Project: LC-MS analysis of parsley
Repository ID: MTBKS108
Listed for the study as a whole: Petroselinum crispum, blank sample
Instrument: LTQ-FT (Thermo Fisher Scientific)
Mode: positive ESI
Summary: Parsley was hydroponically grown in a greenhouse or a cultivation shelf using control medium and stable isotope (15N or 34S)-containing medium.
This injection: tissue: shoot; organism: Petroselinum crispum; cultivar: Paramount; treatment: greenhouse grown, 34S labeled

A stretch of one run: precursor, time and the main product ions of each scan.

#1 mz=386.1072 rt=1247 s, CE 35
strong (>30%): 181.9972 183.0055
medium (5-30%): 165.0389 166.0193 369.3174
weak (<5%): 137.1313

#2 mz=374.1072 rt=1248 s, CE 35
strong (>30%): 182.0071 356.3375
medium (5-30%): 135.9405 165.1566 212.1380 312.2903 313.1848 329.0986 338.7661
weak (<5%): 176.0177 213.1480 224.9486 227.8221 328.1950

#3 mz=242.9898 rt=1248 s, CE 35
strong (>30%): 201.9434
medium (5-30%): 196.9787 219.7961 224.1102 225.1637
weak (<5%): 196.0810

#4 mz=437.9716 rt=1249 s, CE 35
strong (>30%): 393.9326

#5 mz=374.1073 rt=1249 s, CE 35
strong (>30%): 182.0765 212.1810
medium (5-30%): 136.1318 165.0516 245.1644 272.0596 277.1935 312.3492 355.3015 356.1068 365.1414
weak (<5%): 327.9806 330.1010 357.2646

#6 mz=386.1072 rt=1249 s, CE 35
strong (>30%): 181.9864 183.0777
medium (5-30%): 136.9944 165.0224 166.0707 340.3740 369.1677
weak (<5%): 136.0072

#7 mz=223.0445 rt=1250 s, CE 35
strong (>30%): 187.7957 206.9646
medium (5-30%): 113.9644 152.0695 169.9974 205.0885 206.0078
weak (<5%): 112.9569 177.1960 209.0305

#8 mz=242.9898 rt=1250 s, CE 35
strong (>30%): 201.9728
medium (5-30%): 224.1085 225.0618
weak (<5%): 196.1139 197.0276 219.9101 226.1879

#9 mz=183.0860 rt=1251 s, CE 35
strong (>30%): 146.9663 164.9448 166.0947
medium (5-30%): 128.9699 137.1010
weak (<5%): 68.8809 135.9679 141.9002

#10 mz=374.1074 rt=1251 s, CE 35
strong (>30%): 182.1233
medium (5-30%): 136.0053 165.0511 356.3069
weak (<5%): 212.0548 244.9972

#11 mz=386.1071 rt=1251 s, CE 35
strong (>30%): 182.0280 183.0697
medium (5-30%): 136.1048 164.9036 166.0269
weak (<5%): 137.0547 340.4067 369.1672

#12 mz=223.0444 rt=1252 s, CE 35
strong (>30%): 187.1774 187.9757 206.9846
medium (5-30%): 113.9671 151.8811 169.9955 176.7913 205.1009 205.9179 209.1339
weak (<5%): 153.0767 195.1571

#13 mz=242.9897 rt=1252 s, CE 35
strong (>30%): 201.9052
medium (5-30%): 197.1589 219.8062 224.0170 225.1480
weak (<5%): 182.9860 196.1256 226.1194

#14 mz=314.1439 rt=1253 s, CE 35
strong (>30%): 135.0021 211.9504 218.0109
medium (5-30%): 116.9790 278.3379 279.0514 286.3251 295.8022
weak (<5%): 174.8973 304.9994

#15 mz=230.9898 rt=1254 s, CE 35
strong (>30%): 203.1698 212.1326 213.1044
medium (5-30%): 114.1049 127.0379 140.0718 143.1055 147.0011 170.9663 172.0301 184.1993 185.0930 194.0680 214.0177

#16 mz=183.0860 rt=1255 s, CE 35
strong (>30%): 146.9270 164.9190 165.9444
medium (5-30%): 128.9887 137.0027
weak (<5%): 68.9624 136.0238 142.0056

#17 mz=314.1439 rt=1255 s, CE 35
strong (>30%): 134.9787 217.9949
medium (5-30%): 116.9203 212.0792 278.1254 278.8691 286.3483 295.7773 305.1132
weak (<5%): 294.8177

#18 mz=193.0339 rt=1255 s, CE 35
strong (>30%): 147.0035 174.8636
medium (5-30%): 156.9622
weak (<5%): 129.0073 176.0114

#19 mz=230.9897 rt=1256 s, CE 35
strong (>30%): 212.1033 213.1665
medium (5-30%): 141.9804 143.0151 146.9967 170.8399 184.1819 185.1203 189.0953 193.9632 195.0539 202.1487 203.1057 214.0354

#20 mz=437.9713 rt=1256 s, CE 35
strong (>30%): 420.9244
medium (5-30%): 333.0404 394.9947 402.9868
weak (<5%): 305.0408 376.9363 394.2068

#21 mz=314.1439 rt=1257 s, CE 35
strong (>30%): 134.8772 296.6807
medium (5-30%): 217.9816 278.9093
weak (<5%): 116.9462 212.0523

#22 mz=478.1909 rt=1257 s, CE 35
strong (>30%): 181.9558
medium (5-30%): 164.9440
weak (<5%): 135.9907 146.9521 460.1810

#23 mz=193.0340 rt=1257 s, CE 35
strong (>30%): 174.8189
medium (5-30%): 156.9253 165.0403
weak (<5%): 176.0278

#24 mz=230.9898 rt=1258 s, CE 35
strong (>30%): 142.9284 184.1867 203.2336 212.0348 213.0523
medium (5-30%): 141.9961 145.8987 146.9737 171.1335 171.9657 185.2285 186.2216 201.8926 214.1517

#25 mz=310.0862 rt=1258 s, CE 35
strong (>30%): 180.9293
medium (5-30%): 164.0069 235.1322 292.0810
weak (<5%): 187.9725

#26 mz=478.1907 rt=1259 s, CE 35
strong (>30%): 181.9934
medium (5-30%): 164.9952
weak (<5%): 136.0112 147.0695

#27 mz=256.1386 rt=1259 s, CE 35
strong (>30%): 154.9932
medium (5-30%): 96.9648 98.9161 113.9126 238.9787
weak (<5%): 209.9828 212.2254

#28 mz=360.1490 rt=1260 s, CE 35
strong (>30%): 270.1425 325.2029 343.0247
medium (5-30%): 197.0947 253.8717 258.2522 259.3036 264.2365 271.7986 283.2717 288.7803 294.2635 340.3491 342.4062

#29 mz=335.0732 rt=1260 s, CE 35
strong (>30%): 316.1627 317.0834
medium (5-30%): 130.0243 172.1610 173.0903 186.7766 204.8698 233.1386 235.1783 251.1071 267.3241 288.2908 289.0339 318.1681

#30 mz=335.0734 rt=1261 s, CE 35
strong (>30%): 316.3370 317.2789
medium (5-30%): 136.9920 144.8406 204.1805 219.1104 229.2862 232.0678 251.2317 260.2214 274.9346 289.1858 303.2646 307.2476

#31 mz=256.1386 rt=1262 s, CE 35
strong (>30%): 155.0420
medium (5-30%): 96.9675 98.9706 113.9999 212.1632 238.7852
weak (<5%): 210.0010

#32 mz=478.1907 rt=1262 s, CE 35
strong (>30%): 181.9972 183.0121
medium (5-30%): 165.0029 165.9220 460.9653

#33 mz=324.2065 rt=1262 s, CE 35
strong (>30%): 268.1420

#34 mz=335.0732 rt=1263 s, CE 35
strong (>30%): 288.9553 316.2524 317.1367
medium (5-30%): 130.0666 137.0082 147.9224 154.9973 188.0168 247.1460 268.2472 273.0970 275.8999 299.2238 305.1184

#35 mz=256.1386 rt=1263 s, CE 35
strong (>30%): 155.0180
medium (5-30%): 97.0148 99.0288 113.9999 239.1027
weak (<5%): 210.0938 212.2155

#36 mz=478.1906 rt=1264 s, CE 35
strong (>30%): 181.9945 183.0833
medium (5-30%): 165.0201 166.0221 461.0939
weak (<5%): 135.9915 375.1125

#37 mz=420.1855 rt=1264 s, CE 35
strong (>30%): 182.0390
medium (5-30%): 165.0049
weak (<5%): 136.0739

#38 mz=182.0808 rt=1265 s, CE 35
strong (>30%): 164.9625
medium (5-30%): 136.0068

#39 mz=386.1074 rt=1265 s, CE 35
strong (>30%): 182.0828
medium (5-30%): 165.0441 314.3436 326.3572 368.3073
weak (<5%): 136.0102

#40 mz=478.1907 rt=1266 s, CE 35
strong (>30%): 181.9943 183.0033
medium (5-30%): 137.0855 164.9985 166.0613 461.0942
weak (<5%): 146.9509 147.9801 375.0553

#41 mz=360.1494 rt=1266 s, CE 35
strong (>30%): 270.1788 299.2446 324.6892
medium (5-30%): 106.1390 180.0850 197.1850 197.9454 247.3111 259.1476 271.7759 288.9712 300.2342 314.1718 316.2156

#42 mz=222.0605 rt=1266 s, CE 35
strong (>30%): 186.8464
medium (5-30%): 112.9910 152.0496 168.9451 204.1394 204.8448

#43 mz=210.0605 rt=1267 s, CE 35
strong (>30%): 192.8970
medium (5-30%): 174.9759

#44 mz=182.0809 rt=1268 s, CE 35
strong (>30%): 164.9897
medium (5-30%): 136.0211

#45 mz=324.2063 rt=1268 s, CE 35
strong (>30%): 268.0972

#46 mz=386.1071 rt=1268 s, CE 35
strong (>30%): 182.0594
medium (5-30%): 136.0841 164.9829 326.3925 368.3795
weak (<5%): 351.1480

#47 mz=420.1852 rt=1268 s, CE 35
strong (>30%): 181.9808
medium (5-30%): 136.0727 164.9172
weak (<5%): 147.0803 401.8092

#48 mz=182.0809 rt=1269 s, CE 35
strong (>30%): 164.9509
medium (5-30%): 135.9903

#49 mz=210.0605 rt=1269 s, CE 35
strong (>30%): 192.8438
medium (5-30%): 174.9662

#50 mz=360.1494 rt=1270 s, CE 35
strong (>30%): 198.0505 270.0833 297.6769 324.3106 324.9640 343.2493
medium (5-30%): 180.0132 213.2374 260.9293 288.7346 294.1008 298.3708 306.7585 314.3602

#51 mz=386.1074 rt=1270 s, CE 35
strong (>30%): 182.0602
medium (5-30%): 136.0303 165.0516 326.3243 340.2870 368.3604

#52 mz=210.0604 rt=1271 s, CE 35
strong (>30%): 192.8764
medium (5-30%): 174.9477

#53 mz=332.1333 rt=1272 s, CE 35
strong (>30%): 314.1374
medium (5-30%): 152.0375 170.1224

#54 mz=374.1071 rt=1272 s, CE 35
strong (>30%): 182.0327 356.3640
medium (5-30%): 133.0869 136.0234 165.1353 212.0969 215.1033 245.1293 282.2904 293.2540 329.0439 329.9991 338.7869 350.8469

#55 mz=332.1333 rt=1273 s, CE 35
strong (>30%): 314.1452
medium (5-30%): 151.9825 170.0413

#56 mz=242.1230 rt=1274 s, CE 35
strong (>30%): 182.9807 195.9674 223.9007
medium (5-30%): 84.0317 128.0263 136.1332 178.0977 197.1652 198.2000 200.0811 201.0216 214.0500 219.1548 224.9453

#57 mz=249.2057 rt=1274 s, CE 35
strong (>30%): 172.9352
medium (5-30%): 100.9887 114.8701 116.9036 174.9471 204.0582 231.1005
weak (<5%): 203.0704

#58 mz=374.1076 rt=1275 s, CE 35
strong (>30%): 181.9689
medium (5-30%): 106.9533 212.1214 254.0474 255.2044 257.9978 312.3167 313.3022 326.1784 328.1886 329.0294 330.0892 332.9382 339.0043

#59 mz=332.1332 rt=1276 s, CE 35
strong (>30%): 314.1160
medium (5-30%): 151.9605 170.0359

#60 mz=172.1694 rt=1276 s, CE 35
strong (>30%): 126.0304 153.9944
medium (5-30%): 81.9699 89.9644 99.8763 112.0074 120.9965 130.9340 144.0419
weak (<5%): 107.9320 110.0392 127.8858
